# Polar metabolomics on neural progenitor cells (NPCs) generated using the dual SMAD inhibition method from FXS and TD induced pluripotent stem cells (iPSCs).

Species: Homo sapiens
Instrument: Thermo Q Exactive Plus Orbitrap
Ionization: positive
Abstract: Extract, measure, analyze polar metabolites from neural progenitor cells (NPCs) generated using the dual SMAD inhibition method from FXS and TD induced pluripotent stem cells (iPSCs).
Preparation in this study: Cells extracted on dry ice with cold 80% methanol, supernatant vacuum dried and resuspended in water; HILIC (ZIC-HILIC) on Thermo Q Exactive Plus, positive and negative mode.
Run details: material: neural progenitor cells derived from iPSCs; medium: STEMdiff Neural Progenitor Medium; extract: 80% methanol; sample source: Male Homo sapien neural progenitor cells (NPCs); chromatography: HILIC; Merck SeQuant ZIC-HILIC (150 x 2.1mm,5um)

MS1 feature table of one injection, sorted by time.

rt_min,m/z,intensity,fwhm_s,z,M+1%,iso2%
9.78,469.049,8.4e4,9,-,-,-
9.78,394.091,7.0e4,7,-,-,-
9.78,168.123,6.7e4,41,-,-,-
9.78,360.140,6.6e4,16,-,-,-
9.78,169.097,5.1e4,28,-,-,-
9.80,273.037,3.7e5,14,-,-,-
9.80,104.111,1.3e5,10,-,-,-
9.80,105.104,8.5e4,16,-,-,-
9.80,379.916,6.2e4,18,-,-,-
9.80,111.044,5.7e4,24,-,-,-
9.80,234.077,5.3e4,9,-,-,-
9.80,101.035,4.8e4,19,-,-,-
9.80,139.075,4.6e4,16,-,-,-
9.83,205.082,2.1e5,13,-,-,-
9.83,276.155,1.0e5,13,-,-,-
9.83,296.098,8.1e4,7,-,-,-
9.83,103.062,6.6e4,30,-,-,-
9.83,304.161,6.5e4,20,-,-,-
9.83,330.073,6.2e4,9,-,-,-
9.85,303.047,2.5e5,26,-,-,-
9.85,336.105,1.3e5,14,-,-,-
9.85,461.187,7.2e4,14,-,-,-
9.85,168.077,6.2e4,50,-,-,-
9.85,157.170,4.2e4,11,-,-,-
9.85,233.059,4.2e4,20,-,-,-
9.87,647.936,7.9e4,17,-,-,-
9.87,768.968,7.4e4,14,-,-,-
9.87,257.153,6.3e4,21,-,-,-
9.87,730.068,5.7e4,13,-,-,-
9.87,285.200,5.4e4,110,-,-,-
9.87,377.229,4.7e4,7,-,-,-
9.87,193.108,4.2e4,10,-,-,-
9.90,198.027,4.8e5,10,-,-,-
9.90,649.022,2.4e5,14,-,-,-
9.90,97.029,1.2e5,7,-,-,-
9.90,214.099,1.1e5,20,-,-,-
9.90,186.016,9.4e4,10,-,-,-
9.90,525.029,5.6e4,6,-,-,-
9.90,545.958,5.6e4,17,-,-,-
9.90,172.146,4.6e4,14,-,-,-
9.90,207.138,4.0e4,17,-,-,-
9.92,725.926,5.0e5,17,1,25,17
9.92,213.094,6.8e4,29,-,-,-
9.92,223.173,6.5e4,48,-,-,-
9.92,140.107,6.3e4,48,-,-,-
9.92,551.968,6.1e4,19,-,-,-
9.92,708.080,5.8e4,7,-,-,-
9.92,169.086,5.0e4,28,-,-,-
9.92,182.118,3.8e4,10,-,-,-
9.95,262.050,4.5e5,16,-,-,-
9.95,589.044,2.4e5,16,-,-,-
9.95,567.970,2.0e5,21,-,-,-
9.95,298.114,9.3e4,7,-,-,-
9.95,551.952,8.8e4,16,-,-,-
9.95,212.084,7.5e4,17,-,-,-
9.95,586.976,6.9e4,7,-,-,-
9.95,232.169,4.5e4,24,-,-,-
9.95,121.076,4.2e4,10,-,-,-
9.97,553.061,1.8e5,17,-,-,-
9.97,348.070,1.5e5,10,-,-,-
9.97,546.999,1.3e5,13,-,-,-
9.97,747.908,1.2e5,21,-,-,-
9.97,912.004,1.1e5,10,-,-,-
9.97,567.062,1.1e5,10,-,-,-
9.97,618.323,1.0e5,26,-,-,-
9.97,139.098,8.3e4,50,-,-,-
9.97,348.140,8.1e4,9,-,-,-
9.97,448.290,6.5e4,76,-,-,-
9.97,126.128,5.2e4,19,-,-,-
9.97,188.092,5.0e4,20,-,-,-
9.99,214.091,5.9e5,46,-,-,-
9.99,176.038,3.3e5,11,-,-,-
9.99,359.085,2.3e5,10,-,-,-
9.99,184.066,1.4e5,13,-,-,-
9.99,705.937,1.2e5,11,-,-,-
9.99,612.120,8.4e4,6,-,-,-
9.99,649.930,8.3e4,13,-,-,-
9.99,643.926,4.3e4,11,-,-,-
9.99,96.056,4.1e4,14,-,-,-
10.02,366.096,3.4e5,9,-,-,-
10.02,388.181,1.6e5,19,-,-,-
10.02,267.173,1.4e5,112,-,-,-
10.02,398.068,1.2e5,10,-,-,-
10.04,191.066,4.4e5,13,-,-,-
10.04,618.073,2.5e5,10,-,-,-
10.04,706.225,1.1e5,23,-,-,-
10.04,426.991,9.9e4,17,-,-,-
10.04,274.014,9.9e4,13,-,-,-
10.04,295.150,9.4e4,14,-,-,-
10.04,212.105,6.6e4,10,-,-,-
10.04,669.917,6.4e4,19,-,-,-
10.04,589.952,5.9e4,11,-,-,-
10.04,273.189,4.7e4,19,-,-,-
10.04,150.091,4.5e4,21,-,-,-
10.04,171.157,3.9e4,10,-,-,-
10.06,222.116,5.5e5,126,-,-,-
10.06,529.987,3.3e5,11,-,-,-
10.06,144.048,2.8e5,29,-,-,-
10.06,617.947,2.5e5,10,2,50,-
10.06,319.113,2.1e5,9,-,-,-
10.06,618.198,1.9e5,11,-,-,-
10.06,364.171,1.8e5,9,-,-,-
10.06,309.165,1.3e5,13,-,-,-
10.06,313.112,1.1e5,9,-,-,-
10.06,706.368,9.9e4,13,-,-,-
10.06,364.065,8.4e4,10,-,-,-
10.06,516.426,5.3e4,27,-,-,-
10.06,190.126,4.7e4,16,-,-,-
10.06,213.185,4.6e4,7,-,-,-
10.06,97.065,3.5e4,9,-,-,-
10.09,205.155,7.4e5,16,1,10,-
10.09,538.083,1.5e5,10,-,-,-
10.09,706.082,1.0e5,13,-,-,-
10.09,358.876,7.9e4,14,-,-,-
10.09,299.970,6.8e4,11,-,-,-
10.09,123.075,6.2e4,37,-,-,-
10.09,176.143,5.0e4,13,-,-,-
10.11,177.051,3.4e5,9,-,-,-
10.11,617.822,1.9e5,13,-,-,-
10.11,176.961,6.7e4,36,-,-,-
10.11,267.159,5.8e4,21,-,-,-
10.11,124.044,5.6e4,27,-,-,-
10.11,120.102,5.0e4,11,-,-,-
10.14,134.045,3.6e5,11,-,-,-
10.14,199.033,9.7e4,7,-,-,-
10.14,705.796,6.2e4,13,-,-,-
10.14,343.041,5.9e4,14,-,-,-
10.14,210.149,4.6e4,16,-,-,-
10.16,333.058,1.3e5,11,-,-,-
10.16,305.001,6.3e4,6,-,-,-
10.16,205.118,5.4e4,7,-,-,-
10.16,193.108,5.1e4,9,-,-,-
10.16,150.103,4.5e4,11,-,-,-
10.16,365.105,4.3e4,10,-,-,-
10.16,143.118,4.1e4,17,-,-,-
10.18,283.019,7.4e5,9,-,-,-
10.18,225.016,4.8e5,11,-,-,-
10.18,207.005,2.7e5,10,-,-,-
10.18,744.082,2.1e5,11,1,34,-
10.18,109.029,9.8e4,7,-,-,-
10.18,165.077,5.7e4,36,-,-,-
10.18,478.960,5.5e4,6,-,-,-
10.18,156.150,4.3e4,13,-,-,-
10.21,127.039,5.6e5,10,-,-,-
10.21,261.037,4.0e5,11,-,-,-
10.21,98.985,3.4e5,11,-,-,-
10.21,243.026,3.3e5,11,-,-,-
10.21,278.063,2.0e5,11,-,-,-
10.21,140.011,1.0e5,11,-,-,-
10.21,99.044,6.2e4,21,-,-,-
10.21,131.082,6.2e4,151,-,-,-
10.21,402.056,5.9e4,6,-,-,-
10.21,150.027,5.7e4,198,-,-,-
10.23,427.095,5.0e5,13,1,17,-
10.23,375.114,2.2e5,10,-,-,-
10.23,587.110,9.9e4,6,-,-,-
10.23,408.272,7.7e4,199,-,-,-
10.23,209.154,6.8e4,40,-,-,-
10.25,523.021,1.3e5,11,-,-,-
10.25,164.093,7.4e4,93,-,-,-
10.25,106.087,5.1e4,40,-,-,-
10.25,300.217,4.7e4,26,-,-,-
10.28,102.055,7.2e5,11,-,-,-
10.28,158.045,6.5e5,10,-,-,-
10.28,263.087,5.0e5,11,-,-,-
10.28,269.077,4.7e5,10,1,17,-
10.28,241.082,3.8e5,10,-,-,-
10.28,446.117,3.5e5,11,1,19,-
10.28,609.188,2.8e5,9,-,-,-
10.28,408.161,2.8e5,10,-,-,-
10.28,70.130,2.1e5,6,-,-,-
10.28,245.077,2.0e5,10,-,-,-
10.28,76.274,1.3e5,10,-,-,-
10.28,88.039,1.2e5,17,-,-,-
10.28,647.143,1.1e5,7,-,-,-
10.28,392.166,1.1e5,13,-,-,-
10.28,475.203,9.2e4,9,-,-,-
10.28,544.457,8.3e4,89,-,-,-
10.28,380.241,8.1e4,107,-,-,-
10.28,451.167,6.6e4,10,-,-,-
10.28,122.097,5.6e4,53,-,-,-
10.28,167.081,5.4e4,44,-,-,-
10.28,81.616,5.2e4,10,-,-,-
10.28,168.102,5.0e4,47,-,-,-
10.28,103.087,5.0e4,17,-,-,-
10.30,277.103,4.3e5,11,1,15,-
10.30,378.187,2.7e5,11,-,-,-
10.30,404.202,2.6e5,11,-,-,-
10.30,88.040,1.8e5,11,-,-,-
10.30,136.039,1.4e5,11,-,-,-
10.30,187.000,1.2e5,11,-,-,-
10.30,101.116,1.1e5,30,-,-,-
10.30,425.044,1.0e5,11,-,-,-
10.30,653.152,1.0e5,7,-,-,-
10.30,87.538,9.0e4,11,-,-,-
10.30,185.056,8.9e4,10,-,-,-
10.30,284.053,8.6e4,21,-,-,-
10.30,243.074,6.1e4,11,-,-,-
10.30,362.211,5.1e4,26,-,-,-
10.30,130.123,4.6e4,52,-,-,-
